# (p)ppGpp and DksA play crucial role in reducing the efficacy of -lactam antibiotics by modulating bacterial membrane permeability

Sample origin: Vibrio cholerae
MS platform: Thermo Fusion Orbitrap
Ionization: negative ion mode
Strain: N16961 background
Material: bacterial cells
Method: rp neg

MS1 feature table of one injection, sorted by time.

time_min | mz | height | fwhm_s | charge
6.87 | 469.840 | 3.0e3 | 21 | -
6.87 | 130.957 | 3.0e3 | 18 | -
6.90 | 344.183 | 3.2e4 | 12 | -
6.90 | 133.014 | 5.0e3 | 69 | -
6.90 | 498.916 | 4.4e3 | 37 | -
6.90 | 617.226 | 3.6e3 | 121 | -
6.90 | 385.874 | 3.4e3 | 18 | -
6.90 | 240.911 | 2.9e3 | 19 | -
6.90 | 113.000 | 2.9e3 | 18 | -
6.93 | 230.900 | 4.9e3 | 16 | -
6.93 | 172.832 | 4.8e3 | 172 | -
6.93 | 221.004 | 3.9e3 | 39 | -
6.93 | 606.655 | 3.5e3 | 28 | -
6.93 | 201.889 | 3.1e3 | 21 | -
6.93 | 156.930 | 3.0e3 | 14 | -
6.96 | 91.014 | 1.6e4 | 11 | -
6.96 | 113.061 | 6.4e3 | 243 | -
6.96 | 221.903 | 4.2e3 | 53 | -
6.99 | 516.268 | 2.3e4 | 7 | -
6.99 | 90.993 | 1.8e4 | 35 | -
6.99 | 154.014 | 1.5e4 | 28 | -
6.99 | 136.863 | 7.2e3 | 14 | -
6.99 | 193.035 | 4.9e3 | 14 | -
6.99 | 237.930 | 4.0e3 | 21 | -
6.99 | 146.944 | 3.5e3 | 35 | -
6.99 | 90.952 | 2.7e3 | 12 | -
7.02 | 363.120 | 3.3e4 | 5 | -
7.02 | 243.172 | 1.3e4 | 11 | -
7.02 | 280.938 | 8.7e3 | 92 | -
7.02 | 191.931 | 3.9e3 | 25 | -
7.02 | 667.859 | 3.7e3 | 23 | -
7.02 | 205.936 | 3.5e3 | 18 | -
7.02 | 147.970 | 3.3e3 | 21 | -
7.02 | 520.838 | 3.3e3 | 19 | -
7.02 | 475.837 | 2.8e3 | 14 | -
7.02 | 128.878 | 2.8e3 | 9 | -
7.05 | 416.847 | 4.7e3 | 42 | -
7.05 | 300.193 | 4.1e3 | 14 | -
7.05 | 379.922 | 3.7e3 | 11 | -
7.05 | 143.108 | 3.5e3 | 35 | -
7.08 | 165.019 | 2.0e4 | 18 | -
7.08 | 114.990 | 7.2e3 | 32 | -
7.08 | 598.854 | 6.9e3 | 126 | -
7.08 | 135.031 | 3.8e3 | 30 | -
7.08 | 640.839 | 3.5e3 | 39 | -
7.08 | 76.012 | 3.5e3 | 21 | -
7.08 | 159.982 | 3.4e3 | 16 | -
7.08 | 195.005 | 3.4e3 | 25 | -
7.08 | 127.001 | 3.0e3 | 14 | -
7.11 | 155.071 | 5.0e3 | 188 | -
7.13 | 168.989 | 2.8e4 | 87 | -
7.13 | 255.089 | 1.3e4 | 7 | -
7.13 | 468.897 | 5.7e3 | 120 | -
7.13 | 253.011 | 4.2e3 | 14 | -
7.13 | 158.847 | 3.4e3 | 18 | -
7.13 | 181.977 | 3.1e3 | 9 | -
7.16 | 401.241 | 2.3e4 | 7 | -
7.16 | 207.012 | 2.3e4 | 9 | -
7.16 | 212.979 | 1.4e4 | 67 | -
7.16 | 195.855 | 6.4e3 | 69 | -
7.16 | 119.907 | 4.7e3 | 32 | -
7.16 | 234.912 | 4.7e3 | 44 | -
7.16 | 349.912 | 4.6e3 | 96 | -
7.16 | 485.887 | 4.0e3 | 11 | -
7.16 | 330.899 | 3.4e3 | 28 | -
7.19 | 343.894 | 8.4e3 | 253 | -
7.19 | 146.987 | 4.4e3 | 18 | -
7.19 | 150.947 | 3.3e3 | 30 | -
7.19 | 102.933 | 3.0e3 | 7 | -
7.19 | 386.860 | 3.0e3 | 14 | -
7.22 | 358.199 | 3.8e4 | 7 | -
7.22 | 244.972 | 4.2e3 | 12 | -
7.22 | 511.853 | 4.1e3 | 35 | -
7.22 | 325.901 | 3.2e3 | 27 | -
7.25 | 154.974 | 2.9e4 | 177 | -
7.25 | 444.247 | 2.5e4 | 5 | -
7.25 | 199.059 | 5.2e3 | 14 | -
7.25 | 113.926 | 4.9e3 | 55 | -
7.25 | 147.970 | 4.6e3 | 41 | -
7.28 | 91.014 | 1.7e4 | 14 | -
7.28 | 172.830 | 1.4e4 | 112 | -
7.28 | 215.093 | 5.4e3 | 14 | -
7.28 | 176.960 | 4.8e3 | 78 | -
7.28 | 438.874 | 4.0e3 | 87 | -
7.28 | 417.900 | 3.3e3 | 11 | -
7.28 | 146.944 | 3.3e3 | 34 | -
7.28 | 667.858 | 3.0e3 | 14 | -
7.31 | 372.214 | 3.7e4 | 5 | -
7.31 | 145.050 | 1.7e4 | 28 | -
7.31 | 167.035 | 1.0e4 | 11 | -
7.31 | 174.829 | 5.7e3 | 35 | -
7.31 | 429.236 | 5.4e3 | 16 | -
7.31 | 315.878 | 5.1e3 | 37 | -
7.34 | 100.933 | 3.5e4 | 158 | -
7.34 | 884.511 | 2.4e4 | 9 | -
7.34 | 378.167 | 2.0e4 | 9 | -
7.34 | 148.970 | 1.9e4 | 277 | -
7.34 | 204.957 | 1.0e4 | 103 | -
7.34 | 126.979 | 4.8e3 | 96 | -
7.34 | 428.871 | 4.8e3 | 14 | -
7.34 | 200.920 | 4.1e3 | 21 | -
7.37 | 187.061 | 6.0e3 | 7 | -
7.37 | 91.235 | 6.0e3 | 23 | -
7.37 | 225.927 | 5.9e3 | 197 | -
7.37 | 460.856 | 3.6e3 | 19 | -
7.37 | 367.919 | 3.5e3 | 16 | -
7.40 | 143.071 | 1.2e4 | 487 | -
7.40 | 524.627 | 5.7e3 | 21 | -
7.40 | 150.999 | 5.0e3 | 23 | -
7.40 | 222.984 | 4.9e3 | 58 | -
7.40 | 146.046 | 3.9e3 | 28 | -
7.43 | 328.224 | 2.7e4 | 7 | -
7.43 | 90.992 | 1.4e4 | 16 | -
7.43 | 231.944 | 1.2e4 | 151 | -
7.43 | 114.990 | 8.0e3 | 18 | -
7.43 | 248.887 | 7.5e3 | 53 | -
7.43 | 264.935 | 7.4e3 | 152 | -
7.43 | 470.335 | 6.4e3 | 9 | -
7.43 | 184.916 | 4.5e3 | 14 | -
7.43 | 281.006 | 4.0e3 | 14 | -
7.43 | 177.040 | 3.6e3 | 21 | -
7.43 | 248.999 | 3.4e3 | 12 | -
7.46 | 186.114 | 2.3e4 | 7 | -
7.46 | 90.774 | 6.1e3 | 23 | -
7.46 | 234.984 | 5.0e3 | 19 | -
7.46 | 159.986 | 4.5e3 | 23 | -
7.46 | 424.912 | 4.4e3 | 48 | -
7.46 | 135.045 | 4.2e3 | 12 | -
7.46 | 205.009 | 3.6e3 | 12 | -
7.49 | 268.083 | 7.8e3 | 12 | -
7.49 | 105.019 | 5.7e3 | 44 | -
7.49 | 656.885 | 3.5e3 | 50 | -
7.49 | 387.877 | 3.0e3 | 30 | -
7.52 | 91.011 | 1.3e4 | 32 | -
7.52 | 300.193 | 9.7e3 | 11 | -
7.52 | 329.849 | 3.4e3 | 23 | -
7.55 | 175.959 | 1.2e4 | 197 | -
7.55 | 179.035 | 1.1e4 | 23 | -
7.55 | 547.857 | 5.6e3 | 136 | -
7.55 | 222.950 | 3.7e3 | 23 | -
7.58 | 134.047 | 3.3e4 | 138 | -
7.58 | 570.315 | 1.5e4 | 7 | -
7.58 | 90.995 | 6.8e3 | 41 | -
7.58 | 267.010 | 6.5e3 | 48 | -
7.58 | 200.998 | 5.6e3 | 78 | -
7.58 | 273.996 | 4.7e3 | 16 | -
7.58 | 416.847 | 4.3e3 | 11 | -
7.58 | 381.868 | 4.1e3 | 14 | -
7.61 | 340.224 | 1.9e4 | 9 | -
7.61 | 207.005 | 8.3e3 | 19 | -
7.61 | 142.996 | 4.5e3 | 34 | -
7.61 | 218.934 | 3.7e3 | 14 | -
7.61 | 349.907 | 2.8e3 | 16 | -
7.64 | 162.999 | 9.6e3 | 160 | -
7.64 | 229.156 | 8.3e3 | 7 | -
7.64 | 199.098 | 6.7e3 | 21 | -
7.64 | 349.912 | 5.0e3 | 34 | -
7.64 | 119.907 | 3.5e3 | 21 | -
7.67 | 90.993 | 1.7e4 | 35 | -
7.67 | 91.014 | 1.1e4 | 12 | -
7.67 | 118.992 | 6.7e3 | 60 | -
7.67 | 233.003 | 6.7e3 | 41 | -
7.67 | 191.932 | 4.1e3 | 28 | -
7.67 | 432.866 | 3.3e3 | 30 | -
7.70 | 260.060 | 3.7e4 | 7 | -
7.70 | 160.976 | 1.6e4 | 270 | -
7.70 | 228.994 | 1.4e4 | 67 | -
7.70 | 191.014 | 9.1e3 | 97 | -
7.70 | 260.005 | 7.1e3 | 51 | -
7.70 | 264.992 | 6.8e3 | 30 | -
7.70 | 151.040 | 4.6e3 | 35 | -
7.70 | 243.947 | 4.0e3 | 18 | -
7.70 | 248.922 | 3.9e3 | 19 | -
7.73 | 205.029 | 5.8e3 | 57 | -
7.73 | 128.878 | 5.2e3 | 14 | -
7.73 | 252.974 | 4.0e3 | 7 | -
7.73 | 460.856 | 3.9e3 | 19 | -
7.75 | 172.832 | 6.1e3 | 23 | -
7.75 | 150.999 | 4.8e3 | 23 | -
7.78 | 358.199 | 3.8e4 | 9 | -
7.78 | 91.014 | 1.7e4 | 14 | -
7.78 | 219.031 | 1.4e4 | 11 | -
7.78 | 536.884 | 5.6e3 | 27 | -
7.78 | 233.861 | 5.1e3 | 62 | -
7.78 | 146.987 | 4.6e3 | 18 | -
7.78 | 367.919 | 3.1e3 | 12 | -
7.81 | 514.325 | 2.5e4 | 5 | -
7.81 | 138.020 | 1.9e4 | 21 | -
7.81 | 411.881 | 1.3e4 | 234 | -
7.81 | 157.087 | 1.2e4 | 37 | -
7.81 | 284.981 | 8.2e3 | 27 | -
7.81 | 227.967 | 5.6e3 | 115 | -
7.81 | 480.886 | 5.5e3 | 60 | -
7.81 | 259.816 | 4.3e3 | 12 | -
7.84 | 245.984 | 6.5e3 | 44 | -
7.84 | 728.229 | 4.8e3 | 21 | -
7.84 | 178.994 | 4.4e3 | 53 | -
7.84 | 156.930 | 3.0e3 | 16 | -
7.87 | 342.240 | 1.5e4 | 7 | -
7.87 | 214.953 | 5.6e3 | 73 | -
7.87 | 595.859 | 4.8e3 | 16 | -
7.87 | 667.859 | 3.3e3 | 11 | -
7.90 | 170.833 | 2.0e4 | 227 | -
7.90 | 199.000 | 1.7e4 | 32 | -
7.90 | 292.006 | 1.1e4 | 60 | -
7.90 | 127.076 | 9.7e3 | 18 | -
7.90 | 214.994 | 9.6e3 | 73 | -
7.90 | 285.001 | 9.1e3 | 74 | -
7.90 | 174.829 | 4.9e3 | 32 | -
7.90 | 191.855 | 4.4e3 | 12 | -
7.90 | 184.916 | 4.0e3 | 12 | -
7.93 | 168.030 | 1.5e4 | 12 | -
7.93 | 188.998 | 1.2e4 | 85 | -
7.93 | 196.984 | 1.1e4 | 69 | -
7.93 | 242.990 | 8.6e3 | 35 | -
7.96 | 286.996 | 2.2e4 | 75 | -
7.96 | 223.020 | 1.8e4 | 53 | -
7.96 | 224.999 | 8.0e3 | 73 | -
7.96 | 461.882 | 5.0e3 | 21 | -
7.96 | 592.837 | 4.9e3 | 25 | -
7.99 | 269.103 | 2.2e4 | 11 | -
7.99 | 208.937 | 1.2e4 | 193 | -
7.99 | 147.963 | 1.2e4 | 234 | -
7.99 | 362.876 | 6.0e3 | 27 | -
7.99 | 269.042 | 4.1e3 | 12 | -
8.02 | 392.183 | 1.7e4 | 12 | -
8.02 | 227.093 | 8.5e3 | 11 | -
8.02 | 169.008 | 5.5e3 | 21 | -
8.05 | 152.997 | 1.6e4 | 18 | -
8.05 | 159.007 | 8.6e3 | 92 | -
8.05 | 282.941 | 8.0e3 | 99 | -
8.05 | 233.004 | 7.1e3 | 37 | -
8.05 | 212.998 | 5.7e3 | 28 | -
8.05 | 204.925 | 5.6e3 | 140 | -
8.05 | 249.905 | 5.5e3 | 80 | -
8.05 | 554.891 | 5.2e3 | 62 | -
8.08 | 216.993 | 1.4e4 | 14 | -
8.08 | 221.004 | 1.1e4 | 64 | -
8.08 | 432.866 | 4.7e3 | 16 | -
8.08 | 330.899 | 4.5e3 | 21 | -
8.11 | 153.056 | 2.0e4 | 7 | -
8.11 | 236.979 | 1.7e4 | 16 | -
8.11 | 287.033 | 1.3e4 | 69 | -
8.11 | 289.012 | 1.2e4 | 53 | -
8.11 | 173.003 | 1.1e4 | 48 | -
8.11 | 90.995 | 1.1e4 | 37 | -
8.11 | 507.186 | 9.7e3 | 7 | -
8.11 | 200.093 | 9.0e3 | 11 | -
8.11 | 385.880 | 8.9e3 | 112 | -
8.11 | 228.964 | 5.7e3 | 94 | -
8.11 | 344.911 | 5.6e3 | 94 | -
8.14 | 261.135 | 3.0e4 | 11 | -
8.14 | 91.014 | 1.5e4 | 11 | -
8.14 | 254.990 | 1.2e4 | 76 | -
8.14 | 257.006 | 1.0e4 | 60 | -
8.14 | 183.005 | 1.0e4 | 9 | -
8.14 | 193.009 | 9.2e3 | 43 | -
8.14 | 343.979 | 7.8e3 | 58 | -
8.14 | 317.952 | 6.7e3 | 96 | -
8.14 | 361.970 | 6.0e3 | 35 | -
8.17 | 211.000 | 2.5e4 | 76 | -
8.17 | 294.982 | 2.2e4 | 11 | -
8.17 | 91.012 | 1.1e4 | 67 | -
8.17 | 440.889 | 8.2e3 | 89 | -
8.17 | 412.899 | 7.7e3 | 41 | -
8.17 | 224.979 | 6.4e3 | 35 | -
8.17 | 248.979 | 6.3e3 | 9 | -
8.17 | 271.021 | 4.9e3 | 16 | -
8.17 | 589.842 | 4.3e3 | 21 | -
8.20 | 277.995 | 1.1e4 | 39 | -
8.20 | 331.022 | 7.6e3 | 53 | -
8.20 | 387.115 | 7.2e3 | 129 | -
8.20 | 236.999 | 6.2e3 | 58 | -
8.20 | 320.982 | 4.9e3 | 19 | -
8.23 | 164.927 | 2.8e4 | 161 | -
8.23 | 238.072 | 2.4e4 | 11 | -
8.23 | 317.114 | 2.0e4 | 11 | -
8.23 | 90.993 | 1.8e4 | 80 | -
8.23 | 325.907 | 1.0e4 | 83 | -
8.23 | 599.871 | 8.3e3 | 92 | -
8.23 | 193.051 | 6.8e3 | 14 | -
8.23 | 303.028 | 6.2e3 | 34 | -
8.26 | 175.969 | 1.6e4 | 243 | -
8.26 | 213.016 | 9.1e3 | 66 | -
8.26 | 302.991 | 9.1e3 | 62 | -
8.26 | 229.010 | 8.6e3 | 23 | -
8.26 | 372.902 | 7.4e3 | 74 | -
8.26 | 321.997 | 7.3e3 | 23 | -
8.26 | 103.976 | 6.9e3 | 48 | -
8.26 | 456.862 | 6.5e3 | 149 | -
8.26 | 164.035 | 6.4e3 | 9 | -
8.26 | 275.016 | 6.4e3 | 27 | -
8.26 | 146.983 | 6.0e3 | 76 | -
8.29 | 271.001 | 2.4e4 | 78 | -
8.29 | 207.005 | 1.6e4 | 64 | -
8.29 | 317.007 | 1.0e4 | 83 | -
8.29 | 291.986 | 1.0e4 | 20 | -
8.29 | 304.914 | 9.5e3 | 99 | -
8.29 | 248.999 | 8.9e3 | 30 | -
8.29 | 187.934 | 6.3e3 | 39 | -
8.29 | 547.857 | 6.1e3 | 11 | -
8.29 | 199.098 | 5.5e3 | 27 | -
8.32 | 394.891 | 3.2e4 | 232 | -
8.32 | 259.934 | 3.0e4 | 206 | -
8.32 | 230.989 | 9.8e3 | 23 | -
8.32 | 332.922 | 8.6e3 | 163 | -
8.32 | 237.036 | 8.5e3 | 44 | -
8.32 | 155.010 | 6.9e3 | 165 | -
8.32 | 230.900 | 6.4e3 | 71 | -
8.32 | 103.003 | 5.5e3 | 14 | -
8.32 | 372.994 | 5.1e3 | 20 | -
8.35 | 334.998 | 1.4e4 | 78 | -
8.35 | 418.916 | 1.1e4 | 106 | -
8.35 | 142.992 | 8.5e3 | 64 | -
8.35 | 395.035 | 7.5e3 | 50 | -
8.35 | 163.897 | 6.2e3 | 23 | -
8.38 | 309.997 | 3.0e4 | 27 | -
8.38 | 293.007 | 2.9e4 | 23 | -
8.38 | 208.984 | 2.4e4 | 23 | -
8.38 | 261.017 | 1.1e4 | 20 | -
8.38 | 325.988 | 8.6e3 | 27 | -
8.38 | 324.012 | 7.8e3 | 50 | -
8.38 | 293.982 | 7.5e3 | 7 | -
8.38 | 424.912 | 6.8e3 | 27 | -
8.38 | 154.933 | 6.8e3 | 78 | -
8.38 | 198.923 | 6.8e3 | 82 | -
8.38 | 307.022 | 6.0e3 | 16 | -
8.40 | 206.989 | 3.7e4 | 16 | -
8.40 | 304.987 | 3.7e4 | 39 | -
8.40 | 224.996 | 3.3e4 | 37 | -
8.40 | 405.001 | 9.9e3 | 48 | -
8.40 | 178.949 | 9.7e3 | 186 | -
8.40 | 243.124 | 9.4e3 | 7 | -
8.40 | 329.007 | 5.8e3 | 53 | -
8.40 | 419.016 | 5.7e3 | 37 | -
8.40 | 401.026 | 5.3e3 | 14 | -
8.40 | 356.924 | 5.2e3 | 14 | -
8.40 | 415.004 | 4.9e3 | 12 | -
8.43 | 351.009 | 3.7e4 | 53 | -
8.43 | 171.103 | 2.6e4 | 7 | -
8.43 | 381.019 | 1.5e4 | 64 | -
8.43 | 352.988 | 1.1e4 | 75 | -
8.43 | 282.978 | 9.2e3 | 23 | -
8.43 | 422.991 | 8.9e3 | 23 | -
8.43 | 228.964 | 7.1e3 | 21 | -
8.43 | 288.937 | 6.6e3 | 106 | -
8.43 | 227.967 | 5.1e3 | 18 | -
8.46 | 91.014 | 1.5e4 | 30 | -
8.46 | 272.981 | 1.3e4 | 39 | -
8.46 | 337.013 | 1.0e4 | 34 | -
8.46 | 354.003 | 8.9e3 | 43 | -
8.46 | 320.887 | 7.9e3 | 246 | -
8.46 | 154.992 | 7.7e3 | 62 | -
8.46 | 484.988 | 5.6e3 | 16 | -
8.49 | 319.003 | 2.5e4 | 69 | -
8.49 | 190.994 | 2.4e4 | 37 | -
8.49 | 274.996 | 2.2e4 | 41 | -
8.49 | 582.881 | 1.5e4 | 137 | -
8.49 | 301.012 | 1.5e4 | 71 | -
8.52 | 268.985 | 3.3e4 | 32 | -
8.52 | 197.963 | 3.2e4 | 204 | -
8.52 | 255.026 | 2.0e4 | 43 | -
8.52 | 360.239 | 2.0e4 | 11 | -
8.52 | 186.999 | 1.7e4 | 69 | -
8.52 | 384.862 | 1.3e4 | 89 | -
8.52 | 462.879 | 1.1e4 | 142 | -
8.52 | 576.864 | 7.3e3 | 66 | -
8.52 | 283.021 | 7.2e3 | 57 | -
8.55 | 336.993 | 3.8e4 | 59 | -
8.55 | 326.904 | 2.5e4 | 303 | -
8.55 | 307.003 | 2.4e4 | 30 | -
8.55 | 204.989 | 2.4e4 | 39 | -
8.55 | 395.909 | 2.4e4 | 135 | -
8.55 | 333.018 | 2.2e4 | 66 | -
8.55 | 321.018 | 1.5e4 | 59 | -
8.55 | 205.009 | 1.2e4 | 62 | -
8.55 | 313.012 | 1.1e4 | 51 | -
8.55 | 315.028 | 1.0e4 | 57 | -
8.55 | 530.866 | 9.3e3 | 165 | -
8.55 | 181.917 | 8.6e3 | 161 | -
8.55 | 282.941 | 7.5e3 | 12 | -
8.55 | 126.881 | 7.3e3 | 50 | -
8.55 | 370.887 | 6.9e3 | 76 | -
8.58 | 306.982 | 3.4e4 | 9 | -
8.58 | 350.928 | 1.4e4 | 114 | -
8.58 | 531.884 | 1.4e4 | 85 | -
8.58 | 543.213 | 1.1e4 | 64 | -
8.58 | 317.952 | 1.0e4 | 39 | -
8.58 | 572.852 | 9.2e3 | 57 | -
8.58 | 248.887 | 7.3e3 | 50 | -
8.58 | 361.013 | 6.8e3 | 35 | -
8.61 | 300.992 | 3.6e4 | 27 | -
8.61 | 305.023 | 3.4e4 | 78 | -
8.61 | 401.926 | 3.4e4 | 126 | -
8.61 | 446.906 | 3.0e4 | 135 | -
8.61 | 257.002 | 2.2e4 | 37 | -
8.61 | 232.915 | 1.8e4 | 105 | -
8.61 | 174.999 | 1.7e4 | 14 | -
8.61 | 243.006 | 1.6e4 | 57 | -
8.61 | 365.025 | 1.6e4 | 59 | -
